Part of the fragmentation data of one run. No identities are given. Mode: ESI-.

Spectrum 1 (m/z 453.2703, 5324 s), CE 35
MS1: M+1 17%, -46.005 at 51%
255.294: 3
407.354: 100
435.189: 5

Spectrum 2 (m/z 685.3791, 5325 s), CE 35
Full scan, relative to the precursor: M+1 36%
249.213: 25
279.170: 3
389.193: 3
406.695: 3
407.365: 4
485.197: 9
621.389: 2
639.188: 100

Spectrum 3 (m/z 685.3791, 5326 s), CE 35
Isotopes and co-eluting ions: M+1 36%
250.161: 13
279.252: 20
401.922: 2
407.277: 7
408.268: 4
423.388: 3
485.159: 4
486.381: 2
639.355: 20
640.172: 100
668.065: 3

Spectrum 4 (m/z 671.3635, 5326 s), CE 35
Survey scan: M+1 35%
291.111: 24
345.321: 22
349.256: 54
393.187: 22
489.392: 25
506.815: 39
567.722: 28
581.153: 23
611.384: 40
625.288: 56
639.308: 20
643.187: 20
652.735: 100
653.420: 96

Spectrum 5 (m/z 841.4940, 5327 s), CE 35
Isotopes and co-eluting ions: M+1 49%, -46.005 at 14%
349.275: 36
442.707: 26
478.305: 45
551.995: 24
575.420: 47
578.491: 58
588.613: 30
727.689: 45
746.181: 45
765.574: 30
777.580: 89
796.293: 39
823.597: 51
824.868: 100

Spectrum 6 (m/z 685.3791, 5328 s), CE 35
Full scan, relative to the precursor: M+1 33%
249.175: 27
279.259: 9
389.198: 4
407.234: 9
485.236: 10
621.491: 2
638.599: 9
639.267: 100
667.338: 4

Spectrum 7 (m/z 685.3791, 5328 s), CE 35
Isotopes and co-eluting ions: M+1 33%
249.256: 18
250.087: 26
279.286: 22
280.288: 9
390.053: 3
407.392: 8
423.228: 5
429.193: 4
485.700: 6
621.327: 3
626.313: 6
639.142: 26
640.284: 100
668.480: 4

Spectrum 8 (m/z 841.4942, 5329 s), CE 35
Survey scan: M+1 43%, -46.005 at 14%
263.763: 48
390.262: 57
509.204: 43
515.188: 27
574.340: 40
587.255: 35
589.453: 34
671.812: 43
681.866: 29
753.529: 32
757.026: 36
781.462: 29
794.632: 46
823.151: 100

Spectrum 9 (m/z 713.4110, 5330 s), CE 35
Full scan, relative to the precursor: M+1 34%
249.293: 16
253.212: 8
282.320: 7
440.209: 6
445.489: 6
457.322: 10
459.353: 10
485.231: 100
509.677: 9
624.464: 6
651.496: 6
667.184: 74
690.682: 6
695.588: 9

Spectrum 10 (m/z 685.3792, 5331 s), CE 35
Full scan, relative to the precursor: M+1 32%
249.120: 13
256.301: 4
278.770: 4
407.376: 3
408.272: 3
425.121: 3
602.698: 5
625.309: 3
626.550: 3
639.146: 25
640.285: 100
642.704: 2
650.813: 3
668.017: 6

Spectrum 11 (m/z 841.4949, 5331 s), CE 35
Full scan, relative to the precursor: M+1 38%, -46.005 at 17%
511.475: 49
533.604: 43
557.315: 64
609.698: 34
641.846: 100
730.931: 35
755.317: 88
786.649: 79
787.934: 60
794.723: 66
797.445: 47
809.308: 70
811.324: 85
823.847: 52

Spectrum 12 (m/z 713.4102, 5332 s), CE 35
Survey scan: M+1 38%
249.292: 16
282.728: 6
417.280: 7
430.017: 4
431.336: 12
443.299: 5
459.465: 9
485.063: 85
582.715: 4
612.298: 8
648.654: 6
667.250: 100
695.106: 17
697.510: 12

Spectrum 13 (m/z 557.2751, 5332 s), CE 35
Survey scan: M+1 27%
162.988: 11
247.298: 4
249.255: 100
263.207: 3
273.123: 3
301.086: 2
315.014: 3
325.338: 4
403.070: 2
417.362: 2
513.165: 36
521.812: 2
539.172: 13
540.545: 6

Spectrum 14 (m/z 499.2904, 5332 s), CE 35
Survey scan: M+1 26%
197.225: 15
249.263: 22
267.116: 16
297.063: 21
321.331: 21
338.215: 13
395.146: 16
399.408: 14
415.260: 35
435.031: 14
470.880: 14
480.433: 15
481.157: 100
481.762: 24

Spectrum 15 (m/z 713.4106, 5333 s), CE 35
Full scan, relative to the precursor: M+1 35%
249.283: 37
277.210: 11
459.368: 24
485.181: 52
562.344: 6
565.943: 11
628.980: 6
639.827: 6
667.102: 100
667.837: 12
668.978: 10
694.491: 6
695.325: 10
697.610: 12

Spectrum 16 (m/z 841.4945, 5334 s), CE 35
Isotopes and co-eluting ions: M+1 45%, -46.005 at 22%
399.447: 42
468.018: 22
531.589: 31
545.597: 36
587.451: 51
640.534: 26
649.546: 39
752.690: 32
761.570: 25
765.677: 33
781.446: 49
795.640: 37
805.076: 58
822.864: 100

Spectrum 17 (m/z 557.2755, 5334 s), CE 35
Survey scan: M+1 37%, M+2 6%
163.071: 12
227.128: 5
249.247: 100
413.391: 3
494.303: 2
513.192: 32
539.068: 8
540.033: 4

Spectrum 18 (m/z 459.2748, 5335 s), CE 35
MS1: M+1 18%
145.026: 100
162.973: 5
413.365: 5
415.388: 6
441.211: 13
443.697: 3

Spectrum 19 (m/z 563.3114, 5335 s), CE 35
269.034: 77
270.052: 5
347.329: 100
365.332: 69
431.201: 10
443.246: 2

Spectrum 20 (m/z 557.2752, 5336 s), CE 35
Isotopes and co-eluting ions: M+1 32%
163.095: 13
222.956: 3
249.146: 100
503.065: 2
510.600: 5
513.284: 28
519.669: 3
539.124: 11

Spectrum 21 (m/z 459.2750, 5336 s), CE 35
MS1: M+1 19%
145.049: 100
163.033: 5
205.136: 3
313.305: 13
374.769: 3
391.461: 2
399.369: 3
413.230: 7
415.293: 4
441.145: 8
441.770: 3
443.368: 3

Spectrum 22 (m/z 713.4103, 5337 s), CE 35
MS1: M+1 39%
431.409: 24
451.514: 23
460.351: 23
466.496: 13
486.143: 28
630.214: 20
660.925: 14
667.470: 13
668.309: 100
670.260: 14
673.030: 19
678.498: 30
696.018: 18
699.501: 15

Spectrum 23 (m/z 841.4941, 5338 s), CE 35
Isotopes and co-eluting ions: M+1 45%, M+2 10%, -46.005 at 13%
512.618: 64
555.360: 51
621.719: 40
700.317: 30
715.015: 29
720.188: 41
776.473: 33
800.501: 53
804.509: 100
806.323: 40
810.707: 65
813.810: 57
814.947: 63
819.473: 32

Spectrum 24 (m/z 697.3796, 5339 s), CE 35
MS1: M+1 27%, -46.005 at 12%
249.264: 4
401.067: 3
419.265: 6
532.425: 2
651.225: 100
678.489: 5
679.464: 2

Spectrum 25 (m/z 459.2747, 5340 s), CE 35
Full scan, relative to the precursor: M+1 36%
144.947: 100
162.925: 3
313.322: 10
395.176: 3
413.229: 4
415.256: 8
441.240: 7

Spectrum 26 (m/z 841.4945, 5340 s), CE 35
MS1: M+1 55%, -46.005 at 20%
326.363: 11
512.339: 41
521.758: 12
609.658: 7
708.451: 14
756.540: 8
774.534: 24
777.582: 16
780.199: 35
796.648: 10
800.374: 15
814.992: 8
824.088: 100
827.993: 16

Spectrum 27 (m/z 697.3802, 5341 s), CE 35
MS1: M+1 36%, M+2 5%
419.250: 2
651.291: 100
653.119: 3
679.502: 3

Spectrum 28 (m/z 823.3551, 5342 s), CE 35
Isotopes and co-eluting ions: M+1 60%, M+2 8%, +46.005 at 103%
269.045: 100
311.091: 6
443.219: 5
545.373: 12
563.311: 32
673.417: 6
691.377: 43

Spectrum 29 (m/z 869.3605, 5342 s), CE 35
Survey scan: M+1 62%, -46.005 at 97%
492.130: 31
573.639: 29
580.629: 25
597.353: 20
616.589: 28
773.213: 41
785.335: 21
787.168: 42
804.725: 34
822.149: 77
823.323: 39
826.515: 45
850.353: 100
851.768: 46

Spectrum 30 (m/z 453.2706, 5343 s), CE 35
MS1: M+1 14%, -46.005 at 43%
407.408: 100
435.085: 7

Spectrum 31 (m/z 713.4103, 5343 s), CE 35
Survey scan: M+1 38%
459.373: 17
460.432: 30
478.551: 11
486.329: 13
510.306: 8
517.348: 8
597.381: 12
650.332: 9
658.242: 7
667.342: 21
668.404: 100
670.461: 10
678.602: 9
695.865: 52

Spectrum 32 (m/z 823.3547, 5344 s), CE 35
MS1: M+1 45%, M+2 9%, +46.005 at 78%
268.111: 3
269.031: 100
311.054: 3
443.169: 8
545.210: 19
563.217: 35
673.423: 5
691.435: 42
805.552: 2

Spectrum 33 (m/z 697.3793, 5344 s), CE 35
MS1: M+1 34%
249.308: 3
651.226: 100

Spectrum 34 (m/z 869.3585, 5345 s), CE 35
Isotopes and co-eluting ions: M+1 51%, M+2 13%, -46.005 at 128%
268.269: 18
277.272: 28
573.622: 17
597.664: 30
677.467: 14
700.445: 33
805.175: 29
809.804: 17
822.457: 100
823.418: 34
824.786: 62
832.708: 27
833.863: 19
850.580: 22

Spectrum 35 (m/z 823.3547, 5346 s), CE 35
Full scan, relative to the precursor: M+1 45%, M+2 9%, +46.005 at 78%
269.068: 100
270.128: 14
311.133: 5
431.278: 2
443.153: 6
545.179: 14
546.188: 4
563.262: 42
564.265: 7
567.323: 2
585.446: 3
673.399: 3
691.393: 41
692.499: 15

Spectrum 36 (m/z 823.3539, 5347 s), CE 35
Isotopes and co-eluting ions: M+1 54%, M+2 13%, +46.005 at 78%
268.000: 4
269.057: 100
311.195: 7
443.167: 6
545.210: 13
563.294: 42
585.394: 3
673.567: 5
691.402: 52

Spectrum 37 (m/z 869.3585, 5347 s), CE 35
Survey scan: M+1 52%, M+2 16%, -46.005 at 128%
293.291: 28
495.556: 33
538.529: 66
598.190: 35
639.507: 61
659.316: 35
726.210: 41
734.354: 38
785.660: 40
807.768: 100
822.360: 59
823.341: 85
850.263: 48
851.599: 70

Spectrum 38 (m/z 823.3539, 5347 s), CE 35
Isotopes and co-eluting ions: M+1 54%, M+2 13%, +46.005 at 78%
269.090: 100
270.167: 14
311.057: 3
443.201: 8
545.197: 14
546.270: 3
563.224: 28
564.181: 7
567.466: 2
585.376: 3
673.595: 5
691.448: 41
692.540: 14

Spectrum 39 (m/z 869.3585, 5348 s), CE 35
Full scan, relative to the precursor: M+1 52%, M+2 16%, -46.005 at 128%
540.178: 18
598.646: 13
642.606: 11
663.400: 16
678.597: 27
779.777: 17
783.548: 14
802.627: 12
808.116: 20
823.494: 22
833.570: 20
848.458: 19
851.750: 100
852.942: 31

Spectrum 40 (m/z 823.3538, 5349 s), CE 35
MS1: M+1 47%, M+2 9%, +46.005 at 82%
268.177: 3
269.111: 100
270.188: 15
311.193: 5
443.250: 7
545.184: 14
546.362: 4
563.220: 35
564.317: 8
567.232: 2
585.367: 3
673.450: 5
691.398: 41
692.468: 14

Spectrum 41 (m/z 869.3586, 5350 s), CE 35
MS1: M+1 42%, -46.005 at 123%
323.196: 31
566.343: 24
599.383: 22
615.503: 13
658.408: 13
693.580: 13
743.354: 15
793.644: 26
824.241: 17
825.848: 53
835.922: 18
836.843: 18
849.851: 17
852.431: 100

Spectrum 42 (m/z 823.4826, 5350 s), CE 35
269.020: 100
270.129: 2
311.141: 6
431.219: 3
443.129: 6
545.218: 15
563.296: 37
585.355: 3
673.474: 4
691.424: 51
692.457: 3

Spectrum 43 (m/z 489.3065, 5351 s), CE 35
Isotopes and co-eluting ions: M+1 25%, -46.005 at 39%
279.312: 28
443.196: 100
445.276: 3
454.461: 2
470.800: 3
471.474: 5

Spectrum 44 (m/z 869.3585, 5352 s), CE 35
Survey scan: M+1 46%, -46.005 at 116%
607.816: 33
657.129: 31
709.531: 53
719.593: 42
738.382: 23
740.785: 43
758.783: 23
799.761: 69
823.701: 47
831.392: 35
836.536: 30
851.730: 100
852.603: 65
853.420: 49

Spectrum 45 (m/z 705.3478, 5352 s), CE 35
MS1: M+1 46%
269.047: 21
277.273: 100
383.139: 31
401.315: 9
587.338: 8
636.955: 12
645.534: 13
647.861: 10
658.172: 9
659.145: 14
669.144: 17
687.043: 36
687.772: 18
688.681: 12

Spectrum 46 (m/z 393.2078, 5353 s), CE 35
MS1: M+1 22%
277.144: 100
278.227: 2

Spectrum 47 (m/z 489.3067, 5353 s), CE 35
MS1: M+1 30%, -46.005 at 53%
279.340: 37
426.389: 2
429.184: 3
442.451: 4
443.104: 100
444.790: 2
454.249: 7
471.235: 4

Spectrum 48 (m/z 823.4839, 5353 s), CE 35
267.928: 3
269.083: 100
311.072: 5
443.201: 7
545.302: 17
563.285: 44
567.319: 2
585.321: 4
673.455: 5
691.414: 47
692.487: 2

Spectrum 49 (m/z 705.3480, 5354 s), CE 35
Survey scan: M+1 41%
269.176: 13
277.226: 100
383.175: 29
427.265: 14
499.175: 4
629.997: 4
659.247: 26
660.890: 7
668.484: 7
669.198: 5
673.176: 4
685.647: 4
686.775: 15
687.381: 38

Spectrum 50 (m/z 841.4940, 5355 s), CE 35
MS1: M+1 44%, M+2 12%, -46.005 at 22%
358.235: 22
517.306: 16
671.325: 34
719.957: 29
756.986: 61
765.157: 17
779.599: 23
795.304: 62
797.363: 100
798.064: 45
803.551: 16
809.307: 18
823.263: 40
835.740: 28

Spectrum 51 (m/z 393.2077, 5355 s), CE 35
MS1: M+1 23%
277.110: 100

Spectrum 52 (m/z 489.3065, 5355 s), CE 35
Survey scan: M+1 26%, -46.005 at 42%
279.293: 25
443.108: 100
454.027: 4
471.060: 5

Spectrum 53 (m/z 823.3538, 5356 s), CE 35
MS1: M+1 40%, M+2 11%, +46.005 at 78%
269.039: 100
270.057: 60
271.218: 10
443.266: 5
545.260: 11
546.279: 17
563.232: 23
564.300: 35
565.310: 7
674.501: 6
691.437: 9
692.480: 48
693.563: 11
705.505: 6

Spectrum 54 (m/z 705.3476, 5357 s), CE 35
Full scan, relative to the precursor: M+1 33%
269.190: 15
277.310: 100
364.956: 5
383.301: 32
401.296: 12
427.304: 10
445.356: 8
457.331: 5
645.405: 12
658.670: 7
660.644: 4
669.393: 13
687.227: 27
687.830: 4

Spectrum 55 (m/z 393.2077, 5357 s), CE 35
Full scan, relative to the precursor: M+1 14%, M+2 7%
277.149: 100

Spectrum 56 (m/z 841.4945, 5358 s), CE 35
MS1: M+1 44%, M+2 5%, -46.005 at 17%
387.975: 14
453.449: 16
628.247: 22
681.827: 26
705.334: 43
723.011: 44
765.253: 49
767.458: 21
794.874: 64
798.339: 26
822.842: 71
823.736: 100
825.717: 73
827.709: 23

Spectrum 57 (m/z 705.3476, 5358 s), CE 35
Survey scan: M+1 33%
269.021: 6
277.212: 100
278.292: 25
383.171: 40
427.370: 5
475.414: 8
587.407: 7
645.169: 7
646.263: 9
649.753: 7
660.428: 5
669.588: 5
687.453: 28
688.367: 6

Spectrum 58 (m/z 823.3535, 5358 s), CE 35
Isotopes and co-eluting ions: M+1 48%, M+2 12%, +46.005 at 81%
269.051: 100
270.132: 56
271.161: 10
443.224: 6
444.239: 6
545.217: 12
546.310: 17
563.288: 21
564.279: 44
565.351: 8
691.617: 9
692.394: 54
693.441: 11
705.459: 7

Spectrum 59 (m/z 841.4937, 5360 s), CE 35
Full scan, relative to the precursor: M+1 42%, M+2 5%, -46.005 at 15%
495.335: 39
523.524: 28
585.451: 66
671.350: 38
756.970: 54
761.654: 45
773.612: 51
795.782: 27
803.553: 25
804.475: 26
805.401: 36
822.852: 52
823.531: 100
826.342: 22

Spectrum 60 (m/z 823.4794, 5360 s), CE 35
268.075: 5
269.096: 100
311.185: 3
431.217: 4
443.214: 6
545.298: 14
563.209: 33
564.394: 3
567.196: 4
585.238: 2
673.383: 6
691.416: 53
692.246: 3
805.402: 2

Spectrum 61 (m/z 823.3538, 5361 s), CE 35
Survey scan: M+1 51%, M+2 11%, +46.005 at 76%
269.065: 100
270.058: 51
271.113: 7
444.246: 6
545.290: 9
546.285: 14
563.241: 19
564.264: 33
565.246: 9
585.732: 7
674.231: 7
691.639: 18
692.458: 45
693.485: 18

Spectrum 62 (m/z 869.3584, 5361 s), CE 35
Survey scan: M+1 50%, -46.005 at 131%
305.325: 49
498.134: 43
604.289: 81
657.964: 42
741.145: 49
745.638: 39
802.459: 61
824.739: 55
829.349: 89
842.807: 49
843.439: 53
852.298: 63
853.166: 100
854.153: 63

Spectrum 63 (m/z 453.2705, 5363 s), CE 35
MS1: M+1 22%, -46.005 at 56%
407.412: 100
435.358: 5

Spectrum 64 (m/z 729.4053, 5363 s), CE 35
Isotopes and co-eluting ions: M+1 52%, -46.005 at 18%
275.248: 21
413.738: 30
417.659: 24
429.251: 22
431.463: 35
475.463: 43
553.708: 27
561.793: 26
567.399: 29
682.843: 46
683.695: 46
685.377: 100
711.441: 40
714.543: 42

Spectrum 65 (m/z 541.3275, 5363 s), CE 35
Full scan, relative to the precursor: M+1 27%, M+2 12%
255.269: 2
458.982: 3
481.442: 100
495.472: 5
509.136: 2
523.323: 15

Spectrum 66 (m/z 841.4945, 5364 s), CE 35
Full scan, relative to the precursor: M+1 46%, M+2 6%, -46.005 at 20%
495.796: 17
497.395: 11
571.710: 10
597.611: 26
746.755: 23
766.540: 13
784.133: 8
821.835: 8
823.877: 83
824.497: 52
825.484: 100

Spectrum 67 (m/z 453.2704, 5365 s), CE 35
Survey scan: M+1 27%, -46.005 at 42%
255.296: 2
407.357: 100
435.153: 6

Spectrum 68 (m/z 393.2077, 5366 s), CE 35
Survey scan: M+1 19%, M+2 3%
277.218: 100
278.167: 38

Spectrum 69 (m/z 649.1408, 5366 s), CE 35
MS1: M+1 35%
345.366: 6
389.480: 5
477.294: 6
488.515: 2
553.553: 13
565.508: 8
589.679: 6
595.328: 7
603.492: 14
605.386: 100
615.763: 3
617.239: 3
630.836: 7
632.890: 3

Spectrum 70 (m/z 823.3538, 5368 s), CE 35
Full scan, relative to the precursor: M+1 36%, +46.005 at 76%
269.042: 100
397.243: 4
443.186: 9
545.241: 19
563.271: 37
567.292: 5
585.318: 3
673.299: 3
691.405: 51
776.550: 2
805.598: 2

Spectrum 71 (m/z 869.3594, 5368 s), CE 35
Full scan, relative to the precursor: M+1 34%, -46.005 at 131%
399.132: 23
496.284: 69
597.251: 42
602.752: 16
639.088: 28
643.746: 16
687.577: 16
779.444: 29
815.203: 23
822.782: 44
833.458: 22
836.199: 33
842.893: 15
851.152: 100

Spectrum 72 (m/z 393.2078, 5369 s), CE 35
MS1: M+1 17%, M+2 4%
277.167: 100
278.153: 29

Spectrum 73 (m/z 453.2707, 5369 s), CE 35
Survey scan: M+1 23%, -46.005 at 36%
407.370: 100
435.145: 5

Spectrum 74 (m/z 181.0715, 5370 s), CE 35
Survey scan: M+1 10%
58.924: 4
84.951: 5
88.911: 25
100.963: 41
113.031: 11
114.990: 4
131.006: 13
143.001: 12
148.898: 9
160.930: 6
163.001: 100

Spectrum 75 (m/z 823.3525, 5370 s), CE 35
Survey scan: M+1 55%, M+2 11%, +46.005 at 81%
269.099: 100
311.091: 4
322.989: 2
443.195: 6
545.371: 11
563.266: 32
567.301: 5
585.326: 5
672.908: 3
673.642: 4
691.387: 40
754.399: 3
776.688: 5
805.524: 5

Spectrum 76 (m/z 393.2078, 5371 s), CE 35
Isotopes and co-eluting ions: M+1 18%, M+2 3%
277.208: 100
278.173: 26

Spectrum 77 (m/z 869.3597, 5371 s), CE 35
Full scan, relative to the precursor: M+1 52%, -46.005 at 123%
490.815: 28
538.462: 28
597.075: 28
609.352: 53
634.845: 40
677.736: 38
685.307: 35
783.254: 53
791.250: 61
795.394: 50
796.745: 34
822.721: 29
850.635: 29
851.509: 100

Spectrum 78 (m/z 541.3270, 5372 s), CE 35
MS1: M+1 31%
443.047: 2
454.853: 3
481.359: 100
495.423: 4
497.516: 4
523.281: 7

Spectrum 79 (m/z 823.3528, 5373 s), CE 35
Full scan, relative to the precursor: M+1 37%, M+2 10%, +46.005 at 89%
269.050: 100
269.841: 3
397.176: 3
413.123: 6
443.139: 7
492.423: 3
545.219: 21
563.347: 46
585.283: 9
673.424: 11
691.423: 52
733.174: 4
743.311: 2
804.926: 13

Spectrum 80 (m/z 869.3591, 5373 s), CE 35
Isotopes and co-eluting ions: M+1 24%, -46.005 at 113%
323.108: 56
481.473: 47
495.365: 59
627.515: 88
773.528: 74
809.684: 60
822.642: 92
823.461: 87
824.367: 73
825.636: 48
833.471: 82
836.865: 46
850.715: 53
851.543: 100

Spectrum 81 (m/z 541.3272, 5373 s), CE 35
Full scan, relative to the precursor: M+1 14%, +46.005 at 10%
481.390: 100
495.194: 9
497.420: 3
505.207: 2
523.221: 17

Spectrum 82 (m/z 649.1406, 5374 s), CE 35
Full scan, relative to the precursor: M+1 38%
396.905: 11
415.284: 5
457.463: 5
506.221: 8
551.032: 6
564.636: 6
588.494: 9
591.284: 6
595.445: 13
602.996: 12
604.212: 10
605.327: 100
615.502: 5
631.438: 6

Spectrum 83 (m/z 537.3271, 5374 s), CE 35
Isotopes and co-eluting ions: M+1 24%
197.038: 9
253.286: 14
255.291: 76
272.956: 11
311.238: 6
451.396: 9
469.483: 8
490.924: 100
491.570: 41
494.394: 14
501.345: 6
519.251: 12
520.277: 19
521.218: 26

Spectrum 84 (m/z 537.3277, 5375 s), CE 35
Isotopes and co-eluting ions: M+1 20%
235.213: 3
253.253: 13
453.042: 8
469.001: 2
472.870: 2
479.518: 2
491.240: 100
501.569: 3
507.652: 2
515.665: 3
519.556: 6

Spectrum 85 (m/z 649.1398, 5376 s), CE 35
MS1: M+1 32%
386.061: 3
425.065: 5
449.310: 4
465.396: 4
488.361: 5
492.404: 7
585.955: 6
588.043: 5
603.234: 10
605.282: 100
612.423: 3
630.683: 9
631.804: 12
645.634: 3

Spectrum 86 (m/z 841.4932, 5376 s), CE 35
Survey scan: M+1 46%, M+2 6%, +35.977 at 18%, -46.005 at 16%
312.314: 39
367.368: 89
397.460: 57
512.778: 100
591.471: 33
666.705: 29
734.539: 34
758.162: 69
776.074: 87
777.492: 57
798.178: 35
806.266: 89
819.799: 50
824.175: 48

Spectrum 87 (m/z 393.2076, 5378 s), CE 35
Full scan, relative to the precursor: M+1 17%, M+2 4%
277.175: 100

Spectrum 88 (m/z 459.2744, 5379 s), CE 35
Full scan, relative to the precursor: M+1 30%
145.036: 100
162.844: 4
313.352: 11
375.010: 3
413.239: 6
415.328: 11
441.329: 13
443.412: 4

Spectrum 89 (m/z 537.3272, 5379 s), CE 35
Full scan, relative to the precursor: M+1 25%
253.036: 4
256.306: 23
407.246: 3
468.686: 2
492.193: 100
494.326: 6
495.500: 3
502.205: 4
520.142: 13
521.093: 4
522.453: 8

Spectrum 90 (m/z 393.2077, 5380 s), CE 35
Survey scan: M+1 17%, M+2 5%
277.130: 100
278.110: 2

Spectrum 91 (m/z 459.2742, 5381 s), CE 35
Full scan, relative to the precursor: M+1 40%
145.036: 100
163.092: 2
313.379: 11
413.208: 6
415.184: 11
417.490: 3
441.262: 13
443.304: 4

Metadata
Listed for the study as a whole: Petroselinum crispum, blank sample
Instrument: LTQ-FT (Thermo Fisher Scientific)
Sample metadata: organism: Petroselinum crispum; cultivar: Paramount; tissue: shoot
Title: LC-MS analysis of parsley
